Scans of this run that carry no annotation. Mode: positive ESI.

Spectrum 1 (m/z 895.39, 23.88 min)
mz:539.183 ab:32; mz:540.206 ab:65; mz:541.307 ab:12; mz:582.774 ab:3; mz:583.763 ab:11; mz:613.995 ab:9; mz:614.999 ab:80; mz:615.979 ab:100; mz:617.088 ab:6

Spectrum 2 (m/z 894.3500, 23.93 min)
mz:539.129 ab:85; mz:540.190 ab:28; mz:582.547 ab:3; mz:613.977 ab:24; mz:614.961 ab:100; mz:615.810 ab:15

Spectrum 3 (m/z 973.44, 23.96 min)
mz:554.260 ab:15; mz:556.068 ab:12; mz:560.095 ab:10; mz:617.091 ab:8; mz:661.479 ab:15; mz:677.024 ab:19; mz:679.194 ab:19; mz:782.907 ab:15; mz:784.141 ab:25; mz:800.135 ab:31;
mz:816.265 ab:44; mz:817.304 ab:13; mz:860.275 ab:8; mz:861.052 ab:8; mz:868.643 ab:38; mz:881.165 ab:100; mz:882.208 ab:97; mz:959.242 ab:19

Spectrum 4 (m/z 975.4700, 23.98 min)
mz:562.122 ab:71; mz:771.417 ab:100; mz:882.412 ab:61; mz:883.147 ab:64

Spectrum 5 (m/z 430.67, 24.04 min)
mz:334.208 ab:53; mz:405.871 ab:33; mz:413.324 ab:100

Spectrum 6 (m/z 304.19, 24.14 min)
mz:91.083 ab:28; mz:212.076 ab:100

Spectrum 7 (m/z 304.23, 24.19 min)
mz:90.990 ab:28; mz:212.053 ab:100; mz:213.212 ab:4

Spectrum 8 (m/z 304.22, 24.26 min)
mz:91.047 ab:28; mz:212.058 ab:100

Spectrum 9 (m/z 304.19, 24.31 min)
mz:91.043 ab:40; mz:212.037 ab:100; mz:213.133 ab:4

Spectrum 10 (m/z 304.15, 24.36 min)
mz:91.110 ab:20; mz:212.087 ab:100

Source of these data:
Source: Microcystis aeruginosa
Instrument: LCQ Classic
Study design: Metabolic profiles of Microcystis aeruginosa strains that produce or do not produce microcystin were compared. Runs are labelled MT, NT and WT with three replicates each, measured in duplicate injections.
Data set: Microcystis aeruginosa
Tags: proteomics
